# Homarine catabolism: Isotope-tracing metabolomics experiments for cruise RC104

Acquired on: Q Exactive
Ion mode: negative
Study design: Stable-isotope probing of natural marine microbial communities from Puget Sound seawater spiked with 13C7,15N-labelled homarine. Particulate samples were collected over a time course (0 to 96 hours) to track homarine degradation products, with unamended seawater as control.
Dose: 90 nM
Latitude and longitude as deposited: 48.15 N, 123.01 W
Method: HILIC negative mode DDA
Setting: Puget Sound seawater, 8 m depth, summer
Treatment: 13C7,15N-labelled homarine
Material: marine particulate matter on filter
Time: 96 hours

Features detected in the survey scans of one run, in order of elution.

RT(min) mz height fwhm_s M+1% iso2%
22.98 212.0937 7.8e4 14 - -
22.98 107.0601 1.9e4 26 - -
22.98 74.9966 1.6e4 16 - -
22.98 144.0192 1.5e4 9 - -
22.98 108.0320 1.4e4 17 - -
22.98 84.0207 1.4e4 9 - -
23.00 119.0476 2.2e4 19 - -
23.00 66.0165 1.9e4 17 - -
23.00 168.9601 1.8e4 8 - -
23.00 132.0298 1.4e4 33 - -
23.00 78.9577 1.4e4 12 - -
23.00 215.0928 1.4e4 8 - -
23.04 145.0396 1.7e4 28 - -
23.07 137.0708 2.8e4 16 - -
23.07 215.0567 1.6e4 17 - -
23.07 196.0718 1.5e4 14 - -
23.07 119.0431 1.4e4 10 - -
23.07 93.0193 1.3e4 6 - -
23.07 126.0377 1.3e4 12 - -
23.09 61.0167 9.9e4 6 - -
23.09 61.0360 4.8e4 6 - -
23.09 211.2785 4.1e4 21 - -
23.09 102.9874 3.3e4 39 - -
23.09 212.0169 3.3e4 92 - -
23.09 106.0478 2.5e4 22 - -
23.09 157.0106 1.8e4 16 - -
23.09 230.9540 1.7e4 8 - -
23.11 61.1150 9.5e4 12 - -
23.11 94.9629 6.5e4 54 - -
23.11 174.9401 3.6e4 51 - -
23.11 114.0547 2.1e4 44 - -
23.11 264.9426 2.0e4 70 - -
23.11 326.8747 2.0e4 15 - -
23.11 151.0250 1.3e4 15 - -
23.13 192.9716 7.8e4 388 - -
23.13 150.9583 6.1e4 63 - -
23.13 222.9293 3.6e4 25 - -
23.13 164.0567 2.4e4 28 - -
23.13 136.9782 2.3e4 30 - -
23.13 229.0837 2.3e4 27 - -
23.17 135.9814 3.3e4 35 - -
23.19 61.0166 9.9e4 8 - -
23.19 61.0258 2.2e4 40 - -
23.19 194.9692 1.7e4 19 - -
23.22 211.9116 3.2e4 9 - -
23.22 212.0184 2.2e4 12 - -
23.22 92.9743 2.0e4 26 - -
23.22 143.0702 1.5e4 28 - -
23.22 172.9694 1.5e4 8 - -
23.22 156.9384 1.4e4 22 - -
23.22 259.0947 1.4e4 14 - -
23.24 208.9491 4.3e4 17 - -
23.24 246.0992 2.2e4 42 - -
23.24 152.0818 2.2e4 11 - -
23.24 174.0299 2.1e4 18 - -
23.24 196.0719 2.1e4 6 - -
23.24 204.0519 2.0e4 16 - -
23.24 120.0316 1.6e4 23 - -
23.24 231.0881 1.3e4 20 - -
23.26 106.0474 2.5e4 13 - -
23.26 131.0433 2.2e4 23 - -
23.26 264.4118 2.1e4 15 - -
23.26 288.9576 1.6e4 13 - -
23.26 230.9542 1.6e4 10 - -
23.28 212.0939 8.4e4 6 - -
23.28 203.0930 3.4e4 48 - -
23.28 155.0352 2.2e4 31 - -
23.28 211.0618 2.2e4 18 - -
23.28 161.0346 2.1e4 11 - -
23.28 119.0432 2.1e4 7 - -
23.28 149.0708 1.6e4 20 - -
23.28 74.9966 1.6e4 12 - -
23.30 152.9824 6.3e4 54 - -
23.30 190.9178 3.4e4 65 - -
23.30 61.9980 2.9e4 10 - -
23.30 261.9128 2.4e4 23 - -
23.30 153.0407 2.1e4 26 - -
23.30 82.0478 1.5e4 8 - -
23.32 263.9113 2.3e4 39 - -
23.32 92.9585 2.1e4 48 - -
23.34 164.9384 3.3e4 31 - -
23.34 175.0252 1.3e4 15 - -
23.36 61.0170 8.5e4 7 - -
23.36 211.2787 4.1e4 12 - -
23.36 146.0236 2.4e4 39 - -
23.36 136.9782 2.3e4 13 - -
23.36 92.9660 2.1e4 33 - -
23.36 123.6670 1.4e4 15 - -
23.38 168.9600 2.2e4 12 - -
23.38 109.0758 1.9e4 26 - -
23.40 258.0995 1.9e4 12 - -
23.40 202.0616 1.5e4 11 - -
23.42 61.0013 9.3e4 7 - -
23.42 208.9491 4.1e4 11 - -
23.42 210.0777 2.5e4 48 - -
23.44 116.9272 5.2e4 51 - -
23.44 143.0450 4.5e4 21 - -
23.44 196.0620 2.5e4 39 - -
23.44 76.9967 2.1e4 50 - -
23.45 61.0358 6.1e4 6 - -
